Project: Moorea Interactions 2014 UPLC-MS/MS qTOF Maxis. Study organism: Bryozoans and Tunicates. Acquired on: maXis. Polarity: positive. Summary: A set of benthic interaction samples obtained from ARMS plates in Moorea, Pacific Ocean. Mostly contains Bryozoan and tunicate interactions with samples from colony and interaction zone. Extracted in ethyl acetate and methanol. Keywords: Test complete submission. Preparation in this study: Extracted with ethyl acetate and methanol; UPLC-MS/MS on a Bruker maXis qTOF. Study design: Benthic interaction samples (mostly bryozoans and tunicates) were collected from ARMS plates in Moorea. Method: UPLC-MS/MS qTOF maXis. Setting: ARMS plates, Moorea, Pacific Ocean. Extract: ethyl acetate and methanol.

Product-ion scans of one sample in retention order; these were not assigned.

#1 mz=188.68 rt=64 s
Mass;int (%)
45.76;52
100.83;31
100.85;65
115.99;17
116.74;51
122.75;56
129.68;44
134.73;83
138.74;49
140.74;100
142.84;38
152.70;35
153.72;52
156.71;90
157.74;6
158.72;36
170.68;42
173.83;50
174.68;52

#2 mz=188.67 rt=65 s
Mass;int (%)
72.06;35
85.27;43
93.00;11
93.80;47
116.74;41
116.87;28
118.74;39
118.78;46
119.89;49
122.76;100
124.02;17
130.80;32
136.24;73
153.70;49
154.74;55
158.73;63
169.69;39
170.69;43
174.69;60
174.77;33
181.69;49

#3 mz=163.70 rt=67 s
Mass;int (%)
56.01;50
70.27;39
88.81;70
94.28;47
97.80;61
97.83;40
106.79;50
110.80;45
115.78;67
115.95;35
119.80;38
124.77;97
133.76;100
135.45;25
135.72;24
135.79;52
142.75;57
146.84;50
156.72;42

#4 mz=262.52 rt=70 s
Mass;int (%)
108.11;4
115.79;42
124.78;47
134.27;39
134.90;16
140.80;37
165.71;37
166.71;34
182.65;34
199.19;9
200.62;72
213.58;41
214.60;35
218.59;35
222.61;34
234.58;100
236.56;34
244.55;35
252.56;70

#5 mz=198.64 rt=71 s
Mass;int (%)
77.04;20
94.30;23
101.73;29
104.91;16
113.92;21
116.79;21
117.88;23
120.76;22
124.86;23
128.75;20
138.73;74
139.02;3
156.71;100
158.71;63
170.69;23
171.19;31
174.45;24
174.69;99
174.88;6
175.68;23
175.70;27
176.70;52
184.76;20
192.68;26

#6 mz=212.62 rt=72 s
Mass;int (%)
67.98;7
84.66;49
97.80;56
98.30;50
98.80;48
106.79;98
107.79;48
121.87;52
124.76;47
125.27;59
133.76;100
134.77;56
137.21;54
142.04;25
142.76;50
148.98;5
151.74;54
151.90;50
156.72;66
163.70;56
191.64;57

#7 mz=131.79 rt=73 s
Mass;int (%)
48.71;29
104.37;5
116.74;100
124.77;64

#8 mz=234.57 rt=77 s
Mass;int (%)
82.42;43
115.78;51
122.77;60
134.73;39
140.88;15
152.70;54
156.70;39
158.67;41
178.63;36
183.62;36
194.64;50
198.59;55
198.61;59
199.60;42
200.63;55
216.59;88
222.07;72
234.57;100

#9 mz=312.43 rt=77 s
Mass;int (%)
128.86;36
162.85;34
170.73;30
182.83;21
184.73;31
202.61;38
208.71;36
212.69;30
240.55;28
245.48;28
246.51;29
249.77;20
260.53;34
262.50;46
269.49;44
276.46;31
277.23;28
277.46;34
279.13;4
293.45;32
294.45;100
295.33;9
295.55;34
297.03;7

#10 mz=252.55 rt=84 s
Mass;int (%)
53.60;31
61.68;29
82.47;27
102.81;27
102.96;11
117.99;17
118.89;19
125.79;30
128.89;28
152.70;30
156.73;26
174.83;12
176.62;26
186.63;25
198.60;62
201.12;20
216.59;62
219.09;18
222.60;25
234.57;100
235.57;27
238.53;24
252.54;37

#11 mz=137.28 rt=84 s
Mass;int (%)
74.34;28
116.74;51
133.79;46
134.73;100
134.80;18
134.84;18

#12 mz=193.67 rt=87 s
Mass;int (%)
73.51;29
97.88;42
107.91;50
120.73;100
120.75;48
122.76;56
125.77;23
130.84;36
132.69;23
133.85;44
134.73;41
142.75;57
163.79;52
164.81;59
168.13;52
170.69;50
174.69;29
176.87;36

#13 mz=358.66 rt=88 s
Mass;int (%)
130.79;38
170.69;43
170.79;44
184.79;39
193.66;48
196.59;36
198.79;48
201.12;40
225.76;31
226.77;31
238.72;36
244.73;45
257.52;46
263.46;100
269.48;34
270.71;57
271.98;62
279.95;45
280.49;55
280.95;41
281.45;40
281.49;45
284.41;35
290.43;100
296.39;38
299.69;44
303.39;45
321.37;49

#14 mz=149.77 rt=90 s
Mass;int (%)
106.80;47
118.78;47
124.77;100
134.73;40
135.38;17

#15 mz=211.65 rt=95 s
Mass;int (%)
58.50;43
95.80;50
97.80;31
116.75;36
124.77;41
125.77;38
133.76;63
134.23;33
136.73;36
138.74;33
142.76;100
145.72;39
154.71;35
156.28;36
157.73;34
158.71;31
183.80;6

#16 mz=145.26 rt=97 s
Mass;int (%)
90.81;28
97.56;39
101.85;10
106.79;61
115.78;34
116.74;32
120.66;18
120.81;15
121.73;8
125.27;42
133.77;44
134.77;100
142.54;57
142.76;50

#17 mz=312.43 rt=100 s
Mass;int (%)
136.83;49
161.00;21
166.69;32
169.70;21
225.54;28
250.52;22
254.26;29
259.48;22
260.49;28
269.48;27
273.45;22
276.46;23
281.97;21
288.46;20
290.43;27
294.45;100
295.46;24
304.40;22
312.42;21
312.45;20

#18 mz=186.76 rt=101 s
Mass;int (%)
88.82;47
99.83;38
102.81;48
107.79;36
107.95;44
113.30;45
115.78;79
116.75;70
116.88;46
118.87;42
124.77;52
125.77;45
125.86;55
127.74;44
133.77;100
133.94;23
147.01;46
151.75;49
152.55;46
156.72;49
172.70;46
174.69;35
178.87;20

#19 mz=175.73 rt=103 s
Mass;int (%)
103.52;24
112.75;26
120.76;20
122.75;41
130.12;19
136.33;22
138.73;62
139.73;50
140.73;23
142.76;27
152.71;21
156.71;100
158.72;40
162.71;21
172.70;28
175.69;24

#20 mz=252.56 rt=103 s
Mass;int (%)
45.44;31
104.03;14
121.90;11
129.90;10
139.78;26
157.11;18
172.81;19
177.61;21
178.64;40
179.21;13
182.61;26
185.61;24
189.17;27
192.91;16
198.61;45
199.59;24
200.60;33
207.08;21
213.11;29
214.57;26
216.59;86
217.59;25
218.57;26
230.69;25
234.58;100
235.79;22
236.13;8
252.55;43

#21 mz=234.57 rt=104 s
Mass;int (%)
57.29;22
83.65;21
116.28;26
116.74;21
130.79;25
133.77;23
140.00;22
155.82;13
158.72;22
158.82;20
173.66;26
174.70;23
194.64;28
200.61;26
201.14;19
201.61;21
201.99;12
207.62;21
216.59;32
218.59;24
234.58;100

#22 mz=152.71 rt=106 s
Mass;int (%)
110.83;20
111.55;4
116.74;100
131.79;23
134.73;52
135.02;8
136.72;22
152.71;45

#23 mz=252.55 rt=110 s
Mass;int (%)
45.00;10
64.03;8
129.14;15
138.74;27
145.16;13
167.65;13
172.69;17
180.66;13
183.83;3
184.00;5
193.77;13
198.26;13
198.61;20
199.06;6
203.58;23
204.58;19
208.60;17
216.59;23
217.60;16
218.07;19
218.59;28
221.10;5
231.15;7
232.98;10
234.58;100
235.58;16
236.58;13
252.55;42

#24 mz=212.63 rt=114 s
Mass;int (%)
71.66;34
88.81;28
92.64;27
97.80;58
106.79;42
107.79;28
115.79;100
121.78;31
124.78;71
130.03;21
132.27;29
132.84;29
133.77;89
133.85;5
134.02;4
135.86;4
136.73;27
138.74;49
142.76;76
146.83;13
158.73;26
158.81;8
189.01;23
194.60;27
194.79;22

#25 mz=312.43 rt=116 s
Mass;int (%)
73.28;46
104.87;54
113.89;38
130.79;38
162.68;47
191.64;38
201.06;42
208.62;45
235.53;43
242.02;42
255.70;39
258.48;100
259.49;38
272.46;47
276.47;80
278.46;44
287.74;45
292.43;44
294.45;78
295.45;66
296.44;37

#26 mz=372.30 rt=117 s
Mass;int (%)
134.13;42
146.84;46
160.84;44
187.45;40
198.79;56
236.54;38
241.06;41
242.51;69
248.55;33
259.71;58
283.65;48
288.42;62
308.39;68
308.43;60
318.36;100
319.35;40
321.87;54
328.35;34
330.35;36
333.46;32
334.33;33
336.33;56
348.30;48
354.32;44
354.34;48
356.31;44
357.32;54
368.31;36

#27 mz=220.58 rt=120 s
Mass;int (%)
86.19;29
98.64;32
102.84;28
102.90;24
105.92;45
116.74;100
128.88;37
130.70;32
132.86;46
133.84;31
134.72;35
134.79;33
136.70;46
138.69;42
150.80;28
154.70;36
157.81;37
159.82;31
170.69;41
180.63;30
182.72;42
198.65;32
202.68;30

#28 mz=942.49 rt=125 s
Mass;int (%)
284.63;18
309.66;4
382.36;4
622.17;27
749.47;29
836.50;16
893.64;17
898.97;20
942.36;29
942.48;100

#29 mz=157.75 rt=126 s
Mass;int (%)
52.22;35
97.80;63
101.79;39
103.06;30
115.78;40
116.28;36
116.75;87
117.99;16
124.77;100
125.77;35
133.77;83
134.26;66
134.73;63
135.05;7
135.11;12
135.62;44
136.73;39
138.14;26
142.76;58
142.91;8
147.94;14
148.71;37
152.71;70

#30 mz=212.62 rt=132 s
Mass;int (%)
55.97;36
97.80;70
99.06;21
106.79;58
115.79;64
116.29;64
125.73;67
127.90;18
128.24;64
133.76;100
134.27;58
134.76;56
136.05;24
142.76;93
145.73;52
146.23;68
156.73;72
165.69;53
174.71;64
184.68;52

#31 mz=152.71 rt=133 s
Mass;int (%)
67.59;4
70.25;29
103.75;36
113.67;4
116.74;100
118.74;45
134.73;70
152.70;35

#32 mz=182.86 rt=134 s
Mass;int (%)
88.81;31
97.58;29
97.80;100
104.90;28
115.78;30
116.74;49
117.12;12
120.74;30
124.25;30
124.77;30
126.26;33
126.76;28
128.73;28
133.76;70
137.23;42
142.76;39
146.12;11
152.82;22
170.69;34
172.69;40

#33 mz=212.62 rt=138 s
Mass;int (%)
84.83;40
88.81;33
104.79;35
112.35;31
115.78;32
124.78;35
125.08;13
133.76;100
134.76;35
135.11;6
135.72;39
139.13;9
142.75;33
145.43;33
154.96;16
163.70;35
172.68;37
174.70;74
174.91;8
176.69;33
194.60;33

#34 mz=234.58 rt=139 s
Mass;int (%)
69.91;30
99.07;26
104.90;35
135.90;30
139.02;17
140.76;30
156.65;28
157.11;23
160.65;25
161.71;31
168.70;28
169.67;32
184.68;28
192.76;25
198.62;43
199.60;27
200.60;29
200.60;25
201.40;25
208.61;35
214.08;35
216.59;61
234.58;100

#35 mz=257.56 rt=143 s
Mass;int (%)
101.53;51
122.78;45
123.90;35
124.77;45
134.27;55
151.77;41
163.70;47
167.65;47
180.88;24
195.60;46
198.59;50
199.60;38
200.60;39
212.79;36
216.60;42
218.58;42
218.61;36
220.05;51
222.74;31
222.80;16
222.88;18
222.95;22
230.57;73
234.57;100
235.81;8
237.80;19

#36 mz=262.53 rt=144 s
Mass;int (%)
97.99;41
106.79;38
129.45;41
130.41;36
133.62;35
146.81;31
156.85;27
167.65;41
187.42;38
200.60;36
200.62;50
204.62;47
216.60;35
218.61;37
234.58;100
236.56;39
241.69;37
244.53;52
244.54;38

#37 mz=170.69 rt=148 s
Mass;int (%)
88.81;29
94.49;30
94.91;17
97.80;22
116.74;83
117.74;28
124.77;17
125.27;24
133.77;24
134.73;44
135.72;17
136.74;28
148.71;20
152.71;100
154.70;16
163.70;19
170.69;19

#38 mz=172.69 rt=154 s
Mass;int (%)
66.28;40
88.81;40
99.67;36
102.93;19
114.86;23
115.79;71
116.74;48
120.76;34
129.01;25
132.78;34
134.73;55
138.73;100
141.71;36
142.75;33
145.01;7
152.71;38
154.72;36
155.02;30
156.71;86
164.70;34
170.69;40

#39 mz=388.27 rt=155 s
Mass;int (%)
72.12;48
148.79;45
185.67;29
213.60;37
220.30;33
221.59;59
222.78;17
226.74;29
245.45;29
251.79;40
262.44;25
264.51;12
266.49;28
271.41;56
274.46;37
290.43;44
292.44;17
293.47;18
299.42;100
299.95;44
312.38;38
329.35;34
337.37;50
348.79;31
355.30;30
368.30;43
369.28;49
372.31;28

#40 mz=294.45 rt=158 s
Mass;int (%)
54.23;60
109.90;61
128.90;53
129.90;43
134.73;48
159.77;42
160.85;57
168.82;46
182.84;41
186.68;100
191.27;44
194.71;45
204.09;51
204.80;39
212.58;45
223.30;41
229.75;48
232.57;49
233.52;48
240.04;41
260.50;48
262.00;43
269.78;39
270.96;62
276.73;42
282.43;48
282.71;40
289.21;45

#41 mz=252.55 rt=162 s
Mass;int (%)
97.83;31
113.98;6
117.07;34
119.89;23
128.77;26
136.72;23
166.71;26
182.64;31
198.61;53
198.84;11
198.87;6
199.92;8
200.14;34
200.60;33
203.59;28
216.60;52
218.58;28
221.57;24
224.64;23
230.04;27
234.57;100
235.14;6
235.58;28
236.57;25
236.84;5
252.56;41

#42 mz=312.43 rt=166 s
Mass;int (%)
102.91;37
129.86;48
148.82;49
165.77;42
172.69;60
191.61;49
195.71;42
206.82;32
221.57;38
222.56;43
224.08;58
224.53;58
227.82;50
236.02;48
245.98;56
258.49;65
260.48;43
262.00;48
265.47;45
265.73;30
269.48;47
272.49;43
276.46;100
283.44;38
286.08;37
294.45;78
294.47;44
294.73;28

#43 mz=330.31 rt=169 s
Mass;int (%)
78.88;40
93.02;40
122.86;43
128.90;100
129.90;60
140.84;43
151.09;40
193.32;45
196.81;42
199.29;44
206.78;42
209.78;45
212.26;43
214.58;38
221.80;41
238.26;38
240.39;47
241.75;39
258.73;41
278.19;43
287.67;40
288.48;57
294.05;41
299.65;49
301.16;48
302.62;49
319.36;51
323.68;48

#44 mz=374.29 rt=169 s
Mass;int (%)
74.65;38
86.61;63
119.89;46
128.90;54
131.89;38
157.88;40
159.42;38
180.66;52
186.81;39
196.64;36
198.86;43
204.78;37
225.65;43
230.69;39
242.74;42
246.47;44
299.93;43
300.42;48
318.34;36
320.52;55
326.14;45
338.34;44
340.33;38
343.70;34
355.31;38
357.31;100
372.32;35
374.29;43

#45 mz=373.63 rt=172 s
Mass;int (%)
87.78;55
101.89;38
112.92;51
114.87;44
128.90;39
129.84;47
134.06;35
139.86;40
182.81;38
190.82;47
222.72;42
253.76;36
256.77;53
262.48;46
263.69;42
267.47;46
300.63;44
306.60;41
314.88;53
332.66;43
336.34;47
340.69;42
341.65;43
343.82;47
354.32;100
356.03;43
356.32;46
367.06;60

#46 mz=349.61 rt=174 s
Mass;int (%)
101.89;39
102.89;43
109.89;43
111.91;36
119.27;40
119.89;100
128.79;41
133.86;35
135.82;38
159.82;35
165.84;35
178.83;35
184.19;36
184.85;43
187.79;38
194.81;41
196.81;41
202.77;54
228.97;43
231.29;38
242.71;36
262.42;39
271.96;43
282.97;40
283.39;36
294.45;35
330.12;37
338.85;38

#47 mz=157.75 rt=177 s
Mass;int (%)
46.69;53
79.10;44
89.32;44
97.80;44
106.79;95
107.29;48
107.79;49
116.74;92
116.80;61
125.28;55
125.77;46
133.76;100
134.73;81
135.72;44
142.75;90
143.75;44
151.74;59

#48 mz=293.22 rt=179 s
Mass;int (%)
54.24;51
70.13;48
72.10;50
75.93;61
78.22;61
114.87;48
128.90;45
135.84;40
166.29;47
168.42;65
182.65;54
185.64;63
194.82;51
196.81;44
197.62;49
210.83;48
215.54;48
216.56;47
216.60;100
220.75;48
221.57;60
225.75;38
232.55;50
254.74;39
257.75;38
258.75;47
272.47;51
272.52;48

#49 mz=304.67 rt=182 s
Mass;int (%)
104.90;34
109.89;49
111.94;36
131.87;74
134.73;46
138.86;38
138.90;49
152.48;41
155.25;35
161.80;45
178.81;41
182.83;37
184.49;39
185.79;58
194.60;48
196.76;44
213.58;45
215.68;44
224.70;39
225.67;55
246.99;46
254.49;36
263.49;40
275.96;54
276.66;55
288.45;42
288.58;41
304.67;100

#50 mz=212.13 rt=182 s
Mass;int (%)
63.10;42
88.81;48
90.91;39
115.78;79
124.78;73
128.82;40
133.77;100
142.76;45
144.75;47
150.72;50
156.73;45
158.72;50
161.69;46
163.70;52
165.72;40
185.15;45
186.69;50
188.69;40

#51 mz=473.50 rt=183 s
Mass;int (%)
116.92;46
128.90;50
130.87;66
186.77;44
187.85;51
219.70;41
247.71;47
296.68;41
304.68;56
310.67;41
322.37;46
332.66;52
335.88;51
341.15;54
343.64;41
355.65;58
369.28;52
370.61;42
376.75;41
393.24;50
398.28;57
403.78;53
409.64;41
441.52;52
443.00;41
458.55;50
470.46;100
470.81;43
